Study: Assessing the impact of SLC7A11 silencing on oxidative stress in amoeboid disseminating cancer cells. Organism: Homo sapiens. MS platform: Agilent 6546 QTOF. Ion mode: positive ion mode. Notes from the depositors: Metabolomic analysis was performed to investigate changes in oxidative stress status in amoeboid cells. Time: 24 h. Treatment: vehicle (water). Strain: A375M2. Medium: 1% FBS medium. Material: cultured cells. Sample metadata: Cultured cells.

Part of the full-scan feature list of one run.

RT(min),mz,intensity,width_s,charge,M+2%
9.74,362.240,1.2e5,6,1,-
9.74,113.023,8.6e4,55,-,-
9.74,370.105,7.4e4,12,1,7
9.74,158.026,6.4e4,12,1,-
9.76,558.185,4.9e6,12,1,8
9.76,181.096,6.3e5,5,1,1
9.76,229.099,4.3e5,5,1,5
9.76,275.105,2.4e5,6,1,6
9.76,483.152,2.0e5,12,1,7
9.76,521.254,1.9e5,5,1,6
9.76,304.095,1.8e5,12,1,5
9.76,1137.341,1.5e5,7,1,25
9.76,201.068,1.4e5,12,1,6
9.76,772.093,7.6e4,14,1,13
9.76,559.235,5.7e4,11,1,-
9.76,287.068,5.6e4,12,1,7
9.76,133.031,5.3e4,6,-,-
9.76,611.482,4.0e4,5,1,-
9.77,289.174,5.7e4,9,1,-
9.77,455.157,5.0e4,12,1,8
9.77,243.169,4.1e4,9,1,-
9.79,580.166,2.3e6,9,1,8
9.79,596.135,1.5e5,12,1,17
9.79,267.078,5.5e4,12,-,-
9.81,311.156,8.5e4,8,1,-
9.81,298.569,7.3e4,13,2,-
9.81,602.147,4.1e4,15,1,-
9.84,699.403,6.0e4,7,1,11
9.86,481.260,6.6e5,5,1,6
9.86,476.304,1.7e5,5,1,6
9.89,174.184,6.1e4,5,1,-
9.92,180.062,1.6e5,40,1,-
9.94,565.280,3.5e5,5,1,7
9.94,560.325,4.2e4,5,1,9
10.01,212.088,4.8e5,5,1,1
10.02,300.215,5.5e4,5,1,-
10.04,525.286,6.7e5,5,1,5
10.04,520.330,1.5e5,5,1,7
10.06,703.410,5.1e4,5,1,10
10.07,558.184,3.2e5,5,1,9
10.07,416.226,7.2e4,5,1,-
10.07,580.165,5.0e4,6,1,-
10.09,609.306,3.9e5,5,1,8
10.09,604.351,6.1e4,5,1,9
10.16,491.123,4.3e4,5,1,-
10.19,569.312,6.0e5,5,1,7
10.19,564.356,1.6e5,5,1,7
10.19,416.226,5.8e4,4,1,-
10.21,181.096,6.6e5,5,1,1
10.21,229.099,4.9e5,5,1,6
10.21,297.086,1.9e5,5,1,5
10.21,475.323,1.6e5,5,1,7
10.21,275.104,1.6e5,5,1,5
10.21,295.125,6.3e4,5,1,-
10.24,653.332,3.4e5,5,1,8
10.24,648.377,8.6e4,5,1,11
10.24,338.161,5.4e4,4,2,-
10.24,414.128,4.6e4,4,1,-
10.27,211.143,8.6e6,5,1,1
10.27,257.148,1.3e6,5,1,2
10.27,143.081,6.0e5,5,1,-
10.27,155.081,1.8e5,5,-,-
10.27,301.112,1.8e5,4,1,-
10.27,279.130,1.4e5,5,1,3
10.27,318.141,9.0e4,6,1,-
10.27,101.070,7.1e4,5,-,-
10.27,229.153,5.8e4,5,1,-
10.27,115.086,5.7e4,5,-,-
10.27,169.096,5.2e4,5,-,-
10.27,471.058,4.8e4,5,1,-
10.32,613.338,4.7e5,5,1,7
10.32,608.382,1.4e5,5,1,8
10.32,318.163,7.0e4,5,2,-
10.36,697.358,2.7e5,5,1,10
10.36,360.174,1.0e5,5,2,-
10.36,692.403,6.3e4,5,1,11
10.42,211.143,6.2e6,5,1,1
10.42,257.148,8.9e5,5,1,2
10.42,169.096,6.4e5,5,1,1
10.42,126.054,4.9e5,6,1,-
10.42,155.081,3.8e5,5,1,-
10.42,279.130,9.5e4,5,1,5
10.42,301.112,7.0e4,5,-,-
10.42,229.153,4.8e4,5,1,-
10.42,113.070,4.6e4,5,-,-
10.42,127.086,4.6e4,6,-,-
10.44,657.363,3.0e5,5,1,8
10.44,652.407,1.2e5,5,1,8
10.44,501.256,3.9e4,9,2,-
10.46,340.176,1.2e5,5,2,-
10.46,713.418,5.1e4,5,1,-
10.47,475.323,3.4e5,5,1,5
10.47,382.186,1.1e5,5,2,-
10.49,741.384,2.0e5,6,1,10
10.49,736.428,4.8e4,6,1,11
10.52,523.270,5.1e4,8,2,-
10.54,214.917,1.4e5,119,-,-
10.54,196.906,9.9e4,129,-,-
10.54,158.960,8.6e4,80,-,-
10.54,176.970,7.3e4,37,-,-
10.54,118.920,6.6e4,114,-,-
10.54,236.899,4.3e4,36,-,-
10.56,390.880,5.1e4,56,-,-
10.57,701.389,2.5e5,5,1,10
10.57,696.434,8.6e4,4,1,-
10.57,362.189,7.4e4,5,2,-
10.61,785.410,1.3e5,5,1,10
10.61,404.200,9.2e4,6,2,-
10.62,545.283,7.5e4,7,2,-
10.67,567.296,1.3e5,7,2,-
10.69,384.202,1.1e5,6,2,-
10.69,120.055,1.0e5,6,1,-
10.69,745.415,9.6e4,5,1,11
10.69,564.818,4.5e4,8,2,-
10.71,426.213,1.0e5,5,2,-
10.71,829.436,7.3e4,5,1,13
10.76,589.309,1.7e5,6,2,-
10.76,586.831,5.9e4,7,2,-
10.79,406.215,8.7e4,5,2,-
10.79,789.441,5.4e4,4,1,13
10.81,448.225,8.5e4,4,2,-
10.81,873.461,4.3e4,5,1,10
10.82,372.120,4.5e5,14,1,6
10.82,611.321,1.7e5,6,2,-
10.82,608.844,7.8e4,6,2,-
10.86,348.115,1.7e5,5,1,-
10.87,633.334,1.5e5,7,2,-
10.87,630.857,8.2e4,8,2,-
10.87,428.228,4.8e4,5,2,-
10.89,318.141,1.3e5,6,1,-
10.89,355.061,6.5e4,6,1,-
10.89,470.238,4.1e4,5,2,-
10.91,211.143,4.9e6,5,1,1
10.91,279.130,7.6e5,5,1,2
10.91,169.096,5.3e5,5,1,-
10.91,257.148,4.6e5,5,1,2
10.91,126.054,3.8e5,6,1,-
10.91,155.081,2.9e5,6,1,-
10.91,394.102,1.8e5,14,1,7
10.91,301.112,1.2e5,5,1,-
10.91,230.047,4.4e4,14,1,-
10.94,652.869,8.7e4,7,2,-
10.96,655.347,1.5e5,6,2,-
10.99,326.115,1.2e5,15,1,7
10.99,683.230,5.1e4,17,1,11
11.01,677.360,1.5e5,6,2,-
11.01,674.882,7.8e4,6,2,-
11.06,300.336,1.4e5,9,1,-
11.06,699.373,1.2e5,6,2,-
11.06,696.895,5.7e4,6,2,-
11.06,473.912,4.4e4,6,3,-
11.09,211.143,5.9e6,5,1,1
11.09,257.148,4.3e5,5,1,2
11.09,143.081,3.5e5,5,1,-
11.09,301.112,2.4e5,5,1,-
11.09,155.080,1.3e5,5,1,-
11.09,101.070,5.3e4,5,-,-
11.09,115.086,3.9e4,5,1,-
11.09,557.252,3.9e4,4,-,-
11.11,279.130,8.0e5,5,1,2
11.11,126.054,2.2e5,7,-,-
11.11,721.386,7.3e4,7,2,-
11.11,169.096,6.4e4,7,1,-
11.11,718.908,4.8e4,6,2,-
11.12,372.120,2.9e5,6,1,5
11.12,394.102,1.7e5,5,1,8
11.12,326.115,1.0e5,6,1,-
11.14,348.115,9.4e4,5,1,-
11.14,285.129,6.7e4,5,1,-
11.16,430.241,1.2e5,5,1,-
11.16,743.399,5.1e4,7,2,-
11.16,195.112,5.0e4,5,1,-
11.16,503.263,4.2e4,5,3,-
11.17,277.114,6.5e4,5,1,-
11.21,765.411,4.5e4,6,2,-
11.31,273.166,4.4e4,10,1,-
11.42,309.125,1.7e5,6,1,5
11.42,353.115,8.5e4,6,1,-
11.49,188.069,1.9e5,5,1,-
11.49,330.143,1.4e5,5,1,4
11.49,284.137,9.0e4,5,1,-
11.49,352.125,6.9e4,5,-,-
11.49,132.080,4.6e4,5,1,-
11.52,335.100,9.8e4,9,1,-
11.62,360.120,8.9e5,6,1,5
11.62,741.215,6.0e4,5,1,17
11.62,261.089,5.1e4,6,-,-
11.62,398.076,4.5e4,5,1,20
11.64,382.102,9.9e5,6,1,6
11.67,188.069,3.0e5,5,1,-
11.67,284.138,2.6e5,5,1,2
11.67,330.143,2.2e5,5,1,3
11.67,132.080,7.2e4,5,1,-
11.67,158.083,6.4e4,5,-,-
11.67,146.059,5.5e4,5,1,-
11.67,144.080,4.5e4,5,-,-
11.69,245.127,2.8e6,5,1,2
11.69,352.125,8.6e5,5,1,3
11.69,291.132,7.9e5,5,1,2
11.69,119.072,4.8e5,5,1,-
